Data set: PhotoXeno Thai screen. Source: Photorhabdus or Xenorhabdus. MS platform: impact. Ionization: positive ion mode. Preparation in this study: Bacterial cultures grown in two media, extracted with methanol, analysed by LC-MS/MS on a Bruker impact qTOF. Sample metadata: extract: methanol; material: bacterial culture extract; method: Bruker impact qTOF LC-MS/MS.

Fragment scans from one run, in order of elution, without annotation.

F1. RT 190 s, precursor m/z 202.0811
117.0564=100
118.0642=56
128.0612=44
129.0691=84
130.0643=33
142.0644=16
143.0719=39
146.0594=26
156.0799=76
157.0869=17

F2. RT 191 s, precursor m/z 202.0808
117.0568=100
118.0633=54
128.0607=41
129.0688=58
130.0653=33
132.0798=18
143.0724=30
146.0596=18
156.0802=70
157.0868=12

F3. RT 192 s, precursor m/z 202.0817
117.0563=100
118.0639=58
128.0612=42
129.0689=53
130.0650=38
143.0718=25
146.0599=15
156.0804=58
157.0861=16
158.0957=14

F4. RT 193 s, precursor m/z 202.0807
115.0538=17
117.0563=100
118.0641=58
128.0617=36
129.0691=65
130.0653=41
143.0722=27
146.0594=23
156.0802=68
157.0855=14

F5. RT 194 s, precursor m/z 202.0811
115.0532=17
117.0565=100
118.0638=61
128.0612=35
129.0688=64
130.0646=38
143.0724=37
146.0591=22
156.0802=58
157.0862=12

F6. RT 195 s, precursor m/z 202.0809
115.0528=14
117.0565=100
118.0637=63
128.0611=37
129.0688=63
130.0649=32
143.0720=35
146.0593=26
154.0644=17
156.0804=75

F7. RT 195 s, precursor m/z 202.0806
115.0531=20
117.0565=100
118.0637=55
128.0612=33
129.0689=64
130.0648=33
143.0723=30
146.0591=16
156.0799=72
157.0865=19

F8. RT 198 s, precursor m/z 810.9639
126.0545=19
128.0697=30
138.0545=46
168.0657=17
170.0813=72
188.0917=100
204.0865=14
218.0657=19
421.1455=14
608.2287=17

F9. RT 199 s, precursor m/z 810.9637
138.0545=22
168.0654=14
170.0809=38
188.0915=100
204.0865=12
218.0659=13
405.1502=11
421.1450=20
608.2292=34
609.2319=10

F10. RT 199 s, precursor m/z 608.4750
126.0541=34
128.0699=53
138.0547=100
146.0805=18
168.0654=25
170.0810=79
188.0916=92
200.0556=11
204.0863=12
218.0656=18

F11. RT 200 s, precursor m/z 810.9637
138.0544=24
168.0657=19
170.0811=42
188.0916=100
204.0866=13
218.0660=15
405.1500=12
421.1447=22
608.2300=41
609.2317=12

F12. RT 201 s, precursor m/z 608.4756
128.0698=15
138.0542=57
168.0656=29
170.0810=57
188.0918=100
204.0870=10
218.0660=16
405.1515=10
421.1454=22
608.4777=12

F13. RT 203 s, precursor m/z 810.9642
138.0542=23
168.0656=17
170.0810=42
188.0917=100
204.0864=13
218.0657=15
405.1502=12
421.1449=22
608.2291=40
609.2324=11

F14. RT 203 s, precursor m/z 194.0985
107.0479=13
110.0338=10
121.0509=11
121.0750=10
147.0531=15
149.0455=100
150.0525=41
162.0775=14
164.0561=16
179.0797=22

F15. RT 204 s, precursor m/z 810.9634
138.0542=23
168.0655=16
170.0810=38
188.0915=100
204.0862=12
218.0661=14
405.1501=11
421.1450=21
608.2287=39
609.2317=10

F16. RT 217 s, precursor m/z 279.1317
103.0203=100
112.0752=23
114.0908=23
130.0858=53
144.1009=83
168.1010=22
191.0858=33
192.0928=58
216.1046=24
220.0879=54

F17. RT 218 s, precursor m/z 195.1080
107.0481=15
117.0669=11
121.0755=13
135.0906=67
136.0985=100
149.1068=80
150.1143=39
154.0727=11
164.1084=11
177.1018=18

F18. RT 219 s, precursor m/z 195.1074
98.0592=8
108.0799=8
117.0692=10
121.0752=13
135.0912=45
136.0990=100
149.1069=74
150.1141=31
151.1210=9
177.1014=12

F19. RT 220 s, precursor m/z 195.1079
98.0583=12
107.0474=12
109.0751=10
121.0748=19
135.0913=76
136.0986=100
149.1064=88
150.1138=38
151.1214=8
177.1021=22

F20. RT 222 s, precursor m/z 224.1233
102.0535=55
105.0684=39
115.0534=24
128.0611=37
129.0691=100
130.0707=16
132.0797=71
133.0638=60
136.0744=16
150.0902=41

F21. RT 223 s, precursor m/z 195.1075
98.0581=13
107.0500=11
109.0748=10
121.0754=17
135.0906=67
136.0986=100
149.1062=79
150.1140=40
154.0737=11
177.1022=11

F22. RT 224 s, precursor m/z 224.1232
102.0539=85
103.0539=13
105.0686=45
115.0533=30
128.0622=25
129.0691=100
132.0801=72
133.0638=66
133.0840=10
150.0912=62

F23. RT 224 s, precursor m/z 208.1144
103.0534=32
128.0486=18
132.0437=21
146.0601=28
149.0444=17
159.0431=22
163.0613=100
164.0677=41
167.0593=18
178.0724=20

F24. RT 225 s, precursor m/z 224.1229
102.0538=96
103.0534=14
105.0691=36
115.0538=27
117.0557=13
128.0613=25
129.0691=100
132.0801=74
133.0641=54
150.0905=48

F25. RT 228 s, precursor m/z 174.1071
106.9974=12
115.0529=13
117.0683=25
128.0599=16
128.1061=91
129.1133=10
130.0631=22
131.0728=24
132.1015=100
144.0433=11

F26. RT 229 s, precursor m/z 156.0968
100.9416=10
103.0538=33
105.0430=36
105.0680=10
107.0483=100
115.0524=11
117.0556=14
127.0559=9
134.0599=8
143.0701=14

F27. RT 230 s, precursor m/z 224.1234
102.0540=66
103.0539=11
105.0691=42
115.0536=31
128.0613=20
129.0690=100
132.0800=68
133.0645=57
133.0825=11
150.0903=49

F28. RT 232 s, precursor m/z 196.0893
97.9911=53
98.0593=51
101.0402=27
107.0480=100
116.0023=29
124.1097=41
154.0715=38
164.1082=45
165.1085=33
181.0759=37

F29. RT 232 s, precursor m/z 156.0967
103.0531=100
107.0480=16
111.0521=17
115.0519=55
116.0630=16
117.0546=35
120.0031=16
128.1045=35
140.0484=18
143.0721=41

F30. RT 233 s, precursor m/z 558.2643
168.0691=9
212.0591=71
213.0611=7
230.0695=44
248.0806=11
297.1481=8
385.1644=100
386.1666=16
403.1754=53
404.1794=10
